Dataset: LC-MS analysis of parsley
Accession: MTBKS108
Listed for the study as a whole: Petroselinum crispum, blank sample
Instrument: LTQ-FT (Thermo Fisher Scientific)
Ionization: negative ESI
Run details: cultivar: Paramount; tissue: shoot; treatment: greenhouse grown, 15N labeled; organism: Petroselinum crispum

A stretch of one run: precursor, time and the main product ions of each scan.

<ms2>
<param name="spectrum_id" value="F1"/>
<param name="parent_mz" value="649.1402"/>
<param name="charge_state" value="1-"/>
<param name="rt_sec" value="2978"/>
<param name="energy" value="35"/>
<mz_values>464.3354 465.1820 491.5421 492.3410 545.2219 587.3468 588.7554 589.4429 603.3115 605.1815 606.1686 607.3018 621.3295 631.2994</mz_values>
<intensity_values>12.9 7.0 21.6 84.3 9.1 10.4 50.9 100.0 6.7 12.4 9.5 39.2 40.0 40.9</intensity_values>
</ms2>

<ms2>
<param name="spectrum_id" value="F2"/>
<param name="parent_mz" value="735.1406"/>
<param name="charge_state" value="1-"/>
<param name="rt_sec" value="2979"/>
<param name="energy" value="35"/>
<mz_values>647.1663</mz_values>
<intensity_values>100.0</intensity_values>
</ms2>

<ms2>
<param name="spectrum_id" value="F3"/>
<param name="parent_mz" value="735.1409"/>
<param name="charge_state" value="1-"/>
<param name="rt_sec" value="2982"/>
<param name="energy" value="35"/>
<mz_values>647.1578</mz_values>
<intensity_values>100.0</intensity_values>
</ms2>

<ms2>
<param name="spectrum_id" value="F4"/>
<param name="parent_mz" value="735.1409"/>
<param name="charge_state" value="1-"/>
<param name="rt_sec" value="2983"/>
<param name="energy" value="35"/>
<mz_values>647.1383</mz_values>
<intensity_values>100.0</intensity_values>
</ms2>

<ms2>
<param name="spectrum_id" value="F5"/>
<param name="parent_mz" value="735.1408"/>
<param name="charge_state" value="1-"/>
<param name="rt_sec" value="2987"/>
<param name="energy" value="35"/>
<mz_values>647.1393</mz_values>
<intensity_values>100.0</intensity_values>
</ms2>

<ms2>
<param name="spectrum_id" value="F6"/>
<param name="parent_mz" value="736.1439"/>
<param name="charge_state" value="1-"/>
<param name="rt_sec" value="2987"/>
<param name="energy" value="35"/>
<mz_values>647.1575 648.1210</mz_values>
<intensity_values>100.0 10.1</intensity_values>
</ms2>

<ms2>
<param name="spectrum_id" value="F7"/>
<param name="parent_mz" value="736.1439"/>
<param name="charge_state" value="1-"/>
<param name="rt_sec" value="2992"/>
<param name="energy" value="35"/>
<mz_values>647.1644</mz_values>
<intensity_values>100.0</intensity_values>
</ms2>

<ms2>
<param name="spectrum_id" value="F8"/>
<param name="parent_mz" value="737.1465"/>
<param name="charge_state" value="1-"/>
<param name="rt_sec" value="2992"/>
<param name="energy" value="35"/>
<mz_values>647.1144 648.5899 649.3318</mz_values>
<intensity_values>15.5 32.3 100.0</intensity_values>
</ms2>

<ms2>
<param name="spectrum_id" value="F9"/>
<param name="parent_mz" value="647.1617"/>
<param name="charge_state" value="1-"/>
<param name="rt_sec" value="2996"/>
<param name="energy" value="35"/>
<mz_values>587.2429 588.1882 605.2150 606.2854</mz_values>
<intensity_values>49.7 100.0 24.1 42.3</intensity_values>
</ms2>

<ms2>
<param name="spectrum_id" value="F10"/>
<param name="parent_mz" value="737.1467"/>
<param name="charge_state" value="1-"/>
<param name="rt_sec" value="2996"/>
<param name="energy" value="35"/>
<mz_values>561.2552 647.2343 649.1193 719.2862</mz_values>
<intensity_values>4.3 9.3 100.0 4.3</intensity_values>
</ms2>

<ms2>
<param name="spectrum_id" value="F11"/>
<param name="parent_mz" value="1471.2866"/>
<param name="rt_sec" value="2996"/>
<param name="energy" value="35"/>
<mz_values>1309.2385</mz_values>
<intensity_values>100.0</intensity_values>
</ms2>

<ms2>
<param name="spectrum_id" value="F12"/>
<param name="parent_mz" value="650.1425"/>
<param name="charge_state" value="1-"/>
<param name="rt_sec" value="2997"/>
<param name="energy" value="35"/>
<mz_values>588.2495 589.2750 590.2545 606.1994 607.2889 608.3552</mz_values>
<intensity_values>13.4 18.9 100.0 5.0 13.4 45.2</intensity_values>
</ms2>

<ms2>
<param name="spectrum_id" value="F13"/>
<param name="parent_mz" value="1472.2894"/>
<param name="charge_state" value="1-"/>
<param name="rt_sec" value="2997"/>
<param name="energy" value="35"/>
<mz_values>587.3130 605.2043 647.1861 734.3782 747.0532 1139.8193</mz_values>
<intensity_values>80.6 25.8 100.0 62.1 20.9 19.1</intensity_values>
</ms2>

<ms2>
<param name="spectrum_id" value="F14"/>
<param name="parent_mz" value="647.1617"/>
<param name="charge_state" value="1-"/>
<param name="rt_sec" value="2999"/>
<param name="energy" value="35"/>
<mz_values>587.2024 588.3662 589.2471 607.0836</mz_values>
<intensity_values>6.8 18.1 100.0 69.1</intensity_values>
</ms2>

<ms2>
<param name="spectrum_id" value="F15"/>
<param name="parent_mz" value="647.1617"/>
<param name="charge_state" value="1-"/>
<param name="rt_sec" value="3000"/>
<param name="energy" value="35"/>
<mz_values>587.2265 588.2113 605.2058 606.1833</mz_values>
<intensity_values>100.0 53.9 58.7 31.4</intensity_values>
</ms2>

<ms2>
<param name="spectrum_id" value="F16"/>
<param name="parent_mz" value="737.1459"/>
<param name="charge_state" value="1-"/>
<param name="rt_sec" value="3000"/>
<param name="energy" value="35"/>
<mz_values>647.2484 648.3799 649.1566 719.3984</mz_values>
<intensity_values>12.3 16.5 100.0 4.1</intensity_values>
</ms2>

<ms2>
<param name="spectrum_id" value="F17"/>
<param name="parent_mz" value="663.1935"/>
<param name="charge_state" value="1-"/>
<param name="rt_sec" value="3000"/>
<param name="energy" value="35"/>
<mz_values>545.1232 563.2546 619.2157 645.2022</mz_values>
<intensity_values>13.4 6.4 100.0 30.1</intensity_values>
</ms2>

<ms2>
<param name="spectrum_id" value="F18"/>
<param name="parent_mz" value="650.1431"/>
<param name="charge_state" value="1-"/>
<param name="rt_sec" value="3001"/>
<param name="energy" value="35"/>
<mz_values>473.4258 487.5234 506.5676 518.3873 587.3179 588.3514 589.3273 590.3131 605.4228 607.0930 608.1557 631.2421</mz_values>
<intensity_values>15.0 10.3 5.0 4.2 10.2 18.5 22.5 100.0 4.8 19.9 80.3 6.0</intensity_values>
</ms2>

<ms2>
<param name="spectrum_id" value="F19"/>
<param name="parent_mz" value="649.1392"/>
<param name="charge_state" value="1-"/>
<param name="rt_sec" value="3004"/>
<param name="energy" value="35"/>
<mz_values>473.3091 547.2182 587.2102 588.2769 589.2220 605.4172 607.1752</mz_values>
<intensity_values>4.5 4.3 5.6 12.9 100.0 4.7 93.1</intensity_values>
</ms2>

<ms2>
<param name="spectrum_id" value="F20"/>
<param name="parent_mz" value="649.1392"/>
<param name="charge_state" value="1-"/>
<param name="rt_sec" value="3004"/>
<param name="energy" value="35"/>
<mz_values>314.6971 473.4761 487.4027 488.4152 492.3605 587.3151 588.2902 589.1819 590.2026 606.1056 607.3477 608.2798 631.4052</mz_values>
<intensity_values>4.5 41.5 15.4 4.6 5.6 5.7 8.8 17.5 100.0 6.1 27.6 85.5 21.0</intensity_values>
</ms2>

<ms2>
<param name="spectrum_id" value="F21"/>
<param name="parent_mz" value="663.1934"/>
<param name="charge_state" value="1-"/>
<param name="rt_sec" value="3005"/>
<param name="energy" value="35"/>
<mz_values>545.1878 563.2332 619.1934 645.1398</mz_values>
<intensity_values>14.8 5.1 100.0 44.4</intensity_values>
</ms2>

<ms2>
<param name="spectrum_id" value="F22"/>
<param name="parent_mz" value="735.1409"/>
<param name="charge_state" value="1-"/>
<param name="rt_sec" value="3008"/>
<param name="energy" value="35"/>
<mz_values>647.1763</mz_values>
<intensity_values>100.0</intensity_values>
</ms2>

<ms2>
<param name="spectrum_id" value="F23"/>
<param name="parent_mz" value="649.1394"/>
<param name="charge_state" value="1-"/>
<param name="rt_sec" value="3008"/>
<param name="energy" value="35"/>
<mz_values>473.3197 587.2327 588.2203 589.1688 605.5044 606.1730 607.1599</mz_values>
<intensity_values>5.9 7.3 27.0 100.0 8.4 22.3 96.1</intensity_values>
</ms2>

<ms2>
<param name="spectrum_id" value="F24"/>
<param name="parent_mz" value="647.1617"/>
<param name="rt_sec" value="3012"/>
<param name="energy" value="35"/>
<mz_values>587.1790 605.1965</mz_values>
<intensity_values>76.5 100.0</intensity_values>
</ms2>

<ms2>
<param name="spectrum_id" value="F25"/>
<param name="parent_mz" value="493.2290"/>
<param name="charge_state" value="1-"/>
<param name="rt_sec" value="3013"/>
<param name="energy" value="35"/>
<mz_values>447.2589</mz_values>
<intensity_values>100.0</intensity_values>
</ms2>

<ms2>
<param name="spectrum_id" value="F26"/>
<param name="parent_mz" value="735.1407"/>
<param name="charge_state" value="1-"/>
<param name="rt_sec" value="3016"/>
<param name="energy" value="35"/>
<mz_values>559.3286 563.2553 645.1624 647.1111 647.7197 649.1804 691.2763 716.5023 717.3502</mz_values>
<intensity_values>11.4 12.1 4.5 100.0 5.4 18.6 8.6 4.4 4.5</intensity_values>
</ms2>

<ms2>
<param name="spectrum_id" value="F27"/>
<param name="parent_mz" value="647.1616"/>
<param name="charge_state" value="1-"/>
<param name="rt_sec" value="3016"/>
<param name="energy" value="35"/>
<mz_values>587.1568 605.1913</mz_values>
<intensity_values>67.1 100.0</intensity_values>
</ms2>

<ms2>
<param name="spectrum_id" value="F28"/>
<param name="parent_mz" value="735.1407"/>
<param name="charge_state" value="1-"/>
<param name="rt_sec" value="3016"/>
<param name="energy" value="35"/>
<mz_values>559.3742 560.4606 563.2993 564.3849 594.3807 631.1763 648.1478 649.3199 650.4190 673.4490 675.2966 691.2945 692.3141 717.2917</mz_values>
<intensity_values>45.1 26.5 26.3 13.9 14.5 18.9 48.6 100.0 53.1 14.9 37.0 26.6 39.9 54.4</intensity_values>
</ms2>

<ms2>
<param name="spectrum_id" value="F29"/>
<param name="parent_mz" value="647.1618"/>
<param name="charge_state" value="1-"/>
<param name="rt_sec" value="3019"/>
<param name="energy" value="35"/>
<mz_values>587.1784 605.3019</mz_values>
<intensity_values>63.8 100.0</intensity_values>
</ms2>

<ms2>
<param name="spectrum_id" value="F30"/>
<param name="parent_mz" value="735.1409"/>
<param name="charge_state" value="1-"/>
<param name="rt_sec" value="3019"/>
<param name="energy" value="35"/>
<mz_values>441.3575 482.7125 515.1197 541.4014 559.3870 560.3433 648.2921 649.3985 650.4258 671.5624 691.3043 705.3974 717.5158 718.3671</mz_values>
<intensity_values>16.0 21.2 18.2 22.2 100.0 57.5 28.6 66.2 30.4 15.7 76.7 22.0 48.1 62.1</intensity_values>
</ms2>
